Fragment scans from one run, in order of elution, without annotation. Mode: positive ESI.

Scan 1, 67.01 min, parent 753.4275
291.355 (2)
339.979 (19)
361.391 (38)
364.296 (4)
365.306 (3)
379.369 (100)
392.296 (7)
393.423 (3)
641.610 (3)
694.815 (3)
695.706 (12)
696.615 (64)
697.570 (39)
707.753 (3)
709.691 (3)
717.794 (4)
718.902 (4)
720.600 (3)
734.110 (3)
734.877 (34)
735.764 (50)
736.450 (37)

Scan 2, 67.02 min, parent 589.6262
123.083 (3)
137.142 (4)
151.118 (9)
165.211 (4)
179.181 (4)
193.200 (6)
268.282 (19)
269.285 (9)
277.275 (3)
337.355 (3)
421.457 (3)
476.542 (5)
505.592 (3)
515.585 (3)
530.586 (3)
531.612 (5)
547.582 (3)
551.598 (3)
553.518 (8)
570.718 (7)
571.604 (100)
572.668 (20)

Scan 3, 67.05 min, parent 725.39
204.059 (5)
230.132 (5)
248.176 (9)
333.341 (26)
339.953 (27)
351.337 (100)
364.270 (7)
455.245 (5)
516.584 (5)
524.648 (8)
613.415 (9)
627.446 (7)
651.497 (5)
667.664 (8)
668.683 (13)
669.586 (63)
683.765 (4)
689.749 (4)
697.839 (7)
706.770 (33)
707.729 (73)
708.428 (51)

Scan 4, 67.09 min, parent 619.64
137.150 (2)
149.194 (3)
151.121 (2)
191.225 (3)
364.440 (3)
543.593 (3)
545.622 (2)
559.599 (4)
561.701 (6)
563.306 (5)
577.675 (3)
583.641 (20)
587.668 (3)
590.750 (2)
592.793 (5)
600.762 (10)
601.666 (100)
602.643 (4)

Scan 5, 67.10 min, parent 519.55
109.053 (10)
123.083 (16)
137.082 (11)
151.169 (12)
165.130 (16)
193.129 (9)
250.273 (14)
264.256 (9)
267.262 (9)
309.268 (13)
323.328 (9)
337.303 (13)
351.409 (15)
365.389 (13)
379.359 (15)
407.472 (13)
421.455 (14)
449.465 (12)
463.438 (16)
484.541 (11)
501.568 (100)
502.515 (18)

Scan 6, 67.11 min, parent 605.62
95.085 (53)
97.101 (45)
107.085 (23)
109.101 (100)
111.117 (36)
115.075 (10)
121.101 (28)
123.117 (59)
125.096 (30)
125.132 (17)
127.112 (9)
135.117 (19)
137.133 (28)
149.132 (54)
163.148 (10)
165.164 (12)
167.143 (11)
191.180 (16)
265.253 (23)
321.315 (47)
322.318 (11)
587.606 (20)

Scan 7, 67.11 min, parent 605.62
149.155 (7)
151.178 (5)
153.172 (3)
165.138 (4)
167.183 (3)
191.152 (10)
233.222 (3)
321.280 (14)
322.357 (4)
529.590 (6)
531.589 (3)
547.632 (14)
549.599 (5)
555.669 (4)
561.434 (3)
563.667 (4)
569.639 (42)
573.673 (4)
575.696 (3)
586.748 (17)
587.655 (100)
588.601 (8)

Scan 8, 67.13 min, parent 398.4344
310.347 (64)
311.355 (7)
312.363 (6)
328.357 (49)
338.378 (6)
354.409 (2)
398.436 (100)

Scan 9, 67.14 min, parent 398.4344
310.387 (100)
311.348 (62)
312.384 (5)
328.347 (60)
338.385 (9)
354.435 (4)
380.450 (3)

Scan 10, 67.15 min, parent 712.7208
411.391 (5)
412.386 (12)
413.450 (10)
439.418 (4)
467.528 (5)
523.526 (6)
551.642 (7)
586.636 (4)
600.544 (7)
611.708 (11)
629.787 (6)
654.701 (7)
655.693 (12)
656.601 (100)
657.612 (4)
659.769 (5)
676.756 (4)
677.753 (5)
685.896 (6)
693.844 (6)
694.758 (41)
695.744 (10)

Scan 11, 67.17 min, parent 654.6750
589.696 (3)
598.485 (6)
601.658 (3)
608.809 (3)
618.717 (2)
619.664 (2)
635.757 (8)
636.674 (100)
637.585 (6)
654.673 (83)

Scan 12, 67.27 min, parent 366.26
90.017 (27)
97.109 (27)
140.828 (27)
197.059 (100)
205.068 (21)
205.076 (22)
223.133 (29)
257.948 (25)
269.926 (26)
282.273 (28)
324.363 (35)
361.211 (25)

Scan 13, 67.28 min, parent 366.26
197.172 (12)
198.256 (16)
240.222 (36)
241.225 (11)
254.302 (16)
267.287 (12)
306.215 (13)
307.246 (24)
310.302 (27)
311.203 (37)
319.273 (12)
320.362 (31)
322.189 (32)
323.337 (12)
324.361 (18)
325.233 (13)
330.242 (13)
331.329 (37)
339.244 (23)
340.164 (24)
348.376 (100)
349.258 (53)

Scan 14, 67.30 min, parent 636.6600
264.285 (4)
281.267 (4)
282.253 (8)
297.259 (5)
322.351 (6)
324.378 (6)
338.375 (4)
340.331 (24)
351.358 (4)
352.387 (9)
364.348 (4)
408.417 (7)
576.637 (4)
578.600 (4)
590.691 (15)
600.685 (7)
601.677 (15)
602.752 (7)
604.721 (5)
606.754 (5)
618.698 (100)
619.660 (27)

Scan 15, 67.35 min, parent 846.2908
125.000 (3)
147.066 (12)
149.045 (46)
167.055 (6)
184.073 (100)
185.077 (8)
207.032 (19)
209.011 (5)
221.084 (96)
225.043 (63)
239.095 (34)
281.051 (37)
285.009 (3)
295.103 (22)
299.062 (30)
341.018 (2)
355.070 (12)
359.030 (2)
369.122 (7)

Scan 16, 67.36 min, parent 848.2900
147.065 (12)
149.045 (53)
167.055 (8)
184.073 (45)
207.032 (19)
221.084 (100)
222.085 (21)
223.081 (23)
225.043 (61)
226.043 (15)
227.039 (14)
239.095 (36)
241.092 (8)
281.051 (27)
282.052 (9)
283.048 (11)
295.103 (21)
296.104 (8)
299.062 (24)
300.062 (9)
301.059 (8)
355.071 (8)

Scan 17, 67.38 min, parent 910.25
125.000 (7)
147.066 (5)
149.045 (14)
184.073 (100)
185.077 (11)
221.084 (12)
222.084 (5)
223.081 (6)
225.043 (9)
281.051 (9)
283.049 (6)
285.009 (8)
287.006 (5)
299.061 (5)
301.060 (5)
341.017 (6)
342.018 (6)
343.015 (9)
357.070 (6)
359.029 (5)
360.029 (4)
361.027 (8)

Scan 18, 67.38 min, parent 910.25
281.104 (9)
283.147 (12)
340.987 (18)
342.011 (12)
343.087 (24)
355.065 (33)
356.107 (29)
357.081 (46)
358.079 (12)
359.082 (15)
429.093 (43)
430.130 (49)
431.104 (100)
432.066 (40)
433.111 (32)
578.563 (7)
851.964 (7)
856.822 (7)
859.004 (16)
874.838 (11)
891.964 (45)
892.997 (40)

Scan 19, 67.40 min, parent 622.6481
97.101 (1)
98.096 (1)
109.101 (2)
112.112 (1)
123.117 (2)
265.253 (2)
267.269 (5)
280.300 (4)
284.295 (3)
294.315 (2)
298.311 (23)
312.326 (12)
323.331 (4)
336.363 (2)
340.357 (1)
350.378 (1)
352.359 (1)
354.373 (9)
368.389 (5)
587.614 (1)
604.640 (49)
622.650 (100)

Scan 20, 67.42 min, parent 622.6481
167.179 (3)
265.301 (2)
267.259 (4)
280.290 (3)
298.313 (33)
312.325 (11)
354.413 (19)
368.405 (6)
548.604 (2)
569.627 (10)
587.613 (75)
603.836 (5)
604.691 (100)
605.625 (28)

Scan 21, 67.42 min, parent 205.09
124.874 (48)
126.856 (43)
135.117 (59)
149.131 (66)
153.805 (43)
162.974 (48)
205.086 (100)

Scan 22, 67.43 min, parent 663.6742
551.353 (16)
607.420 (100)
608.041 (3)
644.870 (2)
645.736 (19)
646.723 (4)

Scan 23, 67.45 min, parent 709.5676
541.380 (19)
597.443 (76)
653.506 (100)

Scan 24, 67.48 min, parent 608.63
267.259 (6)
268.300 (4)
284.291 (6)
296.345 (8)
323.386 (8)
324.349 (8)
340.286 (5)
352.400 (12)
356.422 (6)
494.540 (8)
495.584 (7)
548.588 (5)
550.612 (7)
552.476 (18)
562.617 (14)
572.633 (6)
573.599 (19)
574.664 (5)
578.717 (4)
589.739 (12)
590.664 (100)
591.619 (44)

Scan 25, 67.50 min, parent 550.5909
532.686 (100)
533.667 (35)

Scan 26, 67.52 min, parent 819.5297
184.085 (4)
321.982 (19)
445.461 (64)
462.496 (3)
463.512 (100)
759.828 (2)
763.571 (2)
800.777 (7)
801.861 (13)
802.558 (16)

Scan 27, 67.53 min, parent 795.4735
184.100 (3)
339.991 (16)
393.369 (10)
403.407 (44)
421.392 (100)
493.405 (3)
495.388 (2)
526.461 (2)
654.683 (3)
735.661 (2)
737.711 (3)
738.652 (9)
739.680 (12)
759.736 (3)
760.724 (2)
776.770 (14)
777.785 (31)
778.626 (18)

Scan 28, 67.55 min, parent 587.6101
123.156 (3)
137.139 (3)
149.131 (4)
167.168 (13)
177.163 (5)
191.189 (10)
205.258 (3)
233.280 (3)
335.379 (3)
377.454 (3)
419.418 (6)
503.561 (3)
517.672 (3)
529.621 (9)
530.584 (3)
531.591 (4)
543.656 (4)
551.771 (7)
560.754 (3)
568.719 (4)
569.685 (100)
570.669 (6)

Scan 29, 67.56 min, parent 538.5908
300.375 (17)
370.423 (5)
519.845 (6)
520.693 (100)
521.651 (19)

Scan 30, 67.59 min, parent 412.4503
282.316 (67)
283.323 (10)
284.331 (29)
300.326 (100)
368.425 (4)
412.451 (87)

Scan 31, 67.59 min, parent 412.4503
283.322 (51)
300.332 (100)
300.974 (3)
366.442 (2)
368.445 (7)

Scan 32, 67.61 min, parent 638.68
314.327 (4)
354.416 (4)
356.429 (6)
370.433 (4)
541.670 (4)
549.694 (4)
559.581 (5)
562.754 (4)
563.691 (9)
566.605 (7)
576.714 (4)
577.657 (6)
578.602 (6)
582.430 (10)
583.485 (15)
585.720 (9)
592.678 (6)
602.686 (6)
603.740 (24)
619.870 (5)
620.710 (100)
621.681 (58)

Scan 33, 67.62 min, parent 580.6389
314.359 (23)
357.437 (5)
482.584 (5)
519.652 (21)
545.629 (8)
561.702 (16)
562.735 (100)
563.663 (31)

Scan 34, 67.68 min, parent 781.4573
263.153 (2)
339.991 (17)
389.410 (44)
392.306 (3)
406.011 (3)
407.387 (100)
640.710 (2)
669.632 (2)
721.799 (4)
722.744 (3)
723.833 (4)
724.829 (8)
725.674 (25)
745.885 (5)
746.873 (7)
753.893 (2)
762.805 (20)
763.805 (44)
764.543 (25)

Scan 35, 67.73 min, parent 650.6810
295.333 (16)
323.355 (12)
324.402 (13)
326.406 (4)
328.407 (5)
338.408 (5)
351.420 (8)
356.390 (7)
364.393 (7)
366.427 (7)
380.391 (9)
382.414 (11)
566.740 (12)
590.698 (5)
592.710 (7)
604.761 (12)
614.792 (5)
616.718 (8)
618.750 (13)
622.780 (6)
632.789 (100)
633.835 (29)

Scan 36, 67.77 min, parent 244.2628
71.048 (25)
85.044 (18)
97.109 (39)
123.094 (17)
146.028 (29)
155.085 (9)
171.071 (12)
184.066 (74)
184.983 (100)
185.982 (25)
200.183 (48)
215.973 (33)

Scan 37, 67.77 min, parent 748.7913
95.085 (4)
97.101 (4)
109.101 (5)
123.117 (9)
124.999 (2)
184.073 (100)
308.295 (5)
692.617 (4)
701.738 (3)
713.720 (3)
730.699 (2)
730.802 (2)
748.798 (55)

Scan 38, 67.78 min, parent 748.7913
184.056 (17)
308.364 (3)
466.519 (3)
478.460 (4)
482.532 (5)
520.589 (4)
607.626 (4)
646.851 (3)
648.696 (4)
685.880 (3)
688.751 (4)
690.813 (10)
692.762 (9)
701.716 (23)
702.824 (4)
712.716 (9)
713.723 (20)
714.771 (6)
716.701 (7)
730.129 (8)
730.841 (100)
731.771 (91)

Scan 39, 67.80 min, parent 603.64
137.183 (4)
151.190 (4)
165.178 (6)
179.186 (3)
265.295 (11)
309.335 (3)
321.336 (5)
351.436 (5)
393.434 (5)
435.485 (5)
505.561 (4)
519.596 (8)
529.585 (6)
543.652 (3)
545.643 (8)
547.661 (5)
557.651 (4)
561.678 (9)
567.654 (8)
584.688 (9)
585.682 (100)
586.678 (7)

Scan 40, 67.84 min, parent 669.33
295.262 (10)
296.362 (3)
340.271 (4)
352.431 (6)
370.425 (5)
380.449 (2)
384.384 (9)
398.428 (6)
412.498 (5)
426.464 (13)
440.467 (8)
468.547 (2)
524.585 (4)
538.656 (14)
606.719 (100)
607.485 (3)
650.795 (25)
651.744 (21)
652.392 (10)

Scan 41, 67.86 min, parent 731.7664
165.145 (3)
193.106 (6)
311.326 (6)
312.259 (5)
463.440 (3)
519.614 (4)
561.648 (3)
587.631 (3)
603.573 (3)
643.619 (3)
657.712 (4)
671.642 (8)
672.755 (2)
673.790 (4)
675.594 (9)
685.799 (9)
686.830 (3)
695.736 (15)
699.727 (6)
701.658 (2)
713.680 (100)
714.769 (16)

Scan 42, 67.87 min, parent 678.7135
352.394 (3)
353.397 (1)
356.390 (1)
366.374 (3)
367.377 (1)
660.703 (2)
661.706 (1)
662.718 (1)
678.713 (100)

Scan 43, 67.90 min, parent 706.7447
184.126 (8)
324.380 (4)
338.338 (4)
340.420 (4)
364.319 (3)
366.422 (4)
398.456 (4)
424.404 (4)
486.456 (4)
590.745 (9)
646.801 (6)
648.657 (7)
650.660 (4)
660.730 (5)
661.920 (5)
670.827 (8)
671.727 (5)
674.773 (5)
676.891 (4)
687.925 (7)
688.737 (100)
689.716 (68)

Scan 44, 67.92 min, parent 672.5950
150.005 (5)
284.356 (100)
402.373 (9)
420.304 (39)
654.772 (7)
655.718 (3)

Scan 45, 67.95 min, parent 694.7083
95.085 (4)
98.024 (4)
103.039 (35)
109.101 (5)
123.117 (5)
137.132 (3)
296.331 (4)
300.325 (7)
337.310 (36)
338.314 (43)
339.323 (12)
340.358 (6)
352.393 (10)
354.371 (5)
356.389 (4)
380.388 (4)
396.383 (100)
406.367 (12)
424.378 (48)
442.388 (31)
676.655 (34)
676.754 (8)

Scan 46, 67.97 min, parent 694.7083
281.236 (5)
295.264 (4)
323.294 (5)
327.266 (3)
337.319 (10)
338.320 (11)
339.351 (6)
341.366 (4)
369.169 (6)
396.388 (35)
397.361 (7)
406.340 (5)
411.389 (4)
424.382 (27)
425.386 (5)
631.640 (31)
639.550 (4)
658.669 (4)
659.693 (9)
675.921 (6)
676.752 (100)
677.693 (31)

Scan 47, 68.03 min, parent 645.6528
365.290 (6)
379.359 (5)
393.357 (6)
407.359 (6)
421.353 (8)
435.407 (7)
449.405 (7)
463.461 (8)
477.510 (8)
491.494 (8)
505.496 (8)
519.547 (9)
529.614 (5)
533.599 (6)
543.572 (5)
547.525 (7)
561.531 (9)
575.513 (6)
587.647 (6)
589.643 (7)
609.637 (12)
627.652 (100)

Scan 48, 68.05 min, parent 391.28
113.130 (28)
149.026 (100)
166.979 (21)
261.066 (17)
279.123 (85)
373.398 (6)

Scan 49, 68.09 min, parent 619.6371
95.085 (68)
97.101 (89)
99.080 (26)
107.085 (18)
109.101 (100)
111.117 (73)
121.102 (31)
123.117 (95)
125.096 (21)
125.133 (39)
135.117 (23)
137.133 (47)
139.112 (21)
149.132 (37)
151.148 (31)
163.149 (22)
165.164 (18)
171.149 (19)
177.163 (18)
352.393 (26)
600.604 (20)
601.624 (51)

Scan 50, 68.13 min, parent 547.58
123.122 (10)
137.120 (8)
151.138 (18)
165.195 (10)
193.194 (12)
292.290 (9)
295.238 (8)
306.356 (31)
307.343 (18)
308.326 (9)
309.316 (13)
351.367 (10)
365.417 (9)
379.428 (14)
393.397 (13)
421.471 (11)
435.487 (13)
449.528 (8)
463.521 (11)
520.645 (7)
529.635 (100)
530.618 (55)

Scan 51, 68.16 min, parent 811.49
184.103 (3)
319.382 (3)
321.375 (3)
333.341 (4)
340.044 (16)
340.987 (13)
342.029 (13)
417.449 (44)
418.463 (34)
419.503 (42)
435.458 (100)
436.520 (74)
437.477 (89)
453.532 (2)
753.041 (3)
754.015 (4)
754.833 (6)
755.833 (3)
792.154 (4)
792.864 (11)
793.787 (36)
794.532 (30)

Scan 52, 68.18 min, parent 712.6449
439.440 (47)
467.450 (100)
468.083 (2)
495.482 (100)
523.542 (4)
694.791 (4)

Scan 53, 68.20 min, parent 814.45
184.043 (39)
392.370 (8)
419.477 (6)
436.532 (8)
437.526 (12)
438.475 (8)
476.490 (14)
502.411 (13)
521.480 (29)
543.478 (29)
547.533 (25)
569.567 (17)
629.638 (38)
673.813 (7)
754.851 (7)
755.856 (6)
777.853 (9)
779.005 (8)
779.839 (8)
795.867 (81)
796.861 (100)
797.742 (79)

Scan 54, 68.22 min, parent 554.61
296.832 (17)
297.927 (40)
300.990 (3)
302.117 (3)
535.610 (17)
536.297 (100)

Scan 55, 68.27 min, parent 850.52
184.106 (9)
495.566 (10)
549.696 (8)
551.593 (8)
563.653 (9)
565.681 (8)
576.696 (9)
577.528 (14)
606.814 (11)
624.726 (8)
625.767 (10)
641.099 (7)
661.854 (11)
776.734 (7)
793.005 (8)
794.005 (15)
794.861 (35)
815.009 (8)
815.908 (32)
831.925 (43)
832.916 (100)
833.883 (31)

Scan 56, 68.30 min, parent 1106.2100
296.331 (6)
297.335 (4)
535.601 (2)
552.609 (49)
553.612 (100)
554.615 (59)
555.617 (8)

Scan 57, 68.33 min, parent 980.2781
147.066 (24)
149.045 (100)
167.056 (15)
207.032 (18)
209.011 (6)
221.085 (77)
225.043 (77)
239.095 (26)
266.999 (28)
281.051 (98)
283.031 (6)
285.009 (49)
299.062 (81)
324.983 (10)
326.965 (20)
341.018 (66)
344.976 (33)
355.070 (42)
359.028 (68)
400.986 (27)
415.037 (19)
418.998 (6)

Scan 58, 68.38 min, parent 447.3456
141.125 (84)
149.094 (6)
287.706 (3)
289.137 (100)
307.171 (32)

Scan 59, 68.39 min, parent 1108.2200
296.331 (4)
297.335 (6)
298.338 (3)
536.605 (2)
552.609 (16)
553.612 (65)
554.615 (100)
555.618 (73)
556.620 (22)

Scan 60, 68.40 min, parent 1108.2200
553.282 (36)
553.978 (75)
554.632 (100)
555.418 (55)
556.435 (10)

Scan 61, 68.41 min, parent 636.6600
296.329 (4)
297.357 (4)
312.331 (3)
314.330 (5)
340.354 (9)
352.400 (4)
353.411 (3)
366.365 (4)
522.574 (4)
523.654 (19)
532.625 (4)
562.712 (3)
576.514 (7)
581.057 (6)
583.727 (4)
590.715 (23)
600.833 (6)
601.686 (23)
602.713 (7)
606.735 (3)
618.706 (100)
619.650 (80)

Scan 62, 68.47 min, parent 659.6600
267.282 (6)
281.259 (7)
323.334 (7)
337.399 (6)
351.396 (8)
365.367 (8)
379.353 (8)
393.418 (8)
421.453 (6)
435.431 (7)
449.536 (8)
463.549 (6)
477.502 (8)
491.561 (7)
519.604 (6)
533.525 (6)
547.697 (6)
589.728 (6)
601.792 (7)
613.813 (6)
623.740 (11)
641.744 (100)

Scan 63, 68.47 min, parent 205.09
109.101 (41)
117.995 (36)
135.081 (57)
135.117 (78)
149.060 (49)
149.133 (100)
176.161 (37)
205.086 (93)

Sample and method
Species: Homo sapiens
Mass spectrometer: LTQ Orbitrap Velos
Preparation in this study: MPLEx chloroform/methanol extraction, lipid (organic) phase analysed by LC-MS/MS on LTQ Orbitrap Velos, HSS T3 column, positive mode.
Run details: treatment: icMERS-CoV infection; extract: MPLEx chloroform phase (lipids); method: lipidomics, positive mode, HSS T3 column, LTQ Orbitrap Velos; material: primary human microvascular endothelial cells; time: 48 h
Title: Primary human microvascular endothelial cells lipidome response to an icMERS (GNPS)
MassIVE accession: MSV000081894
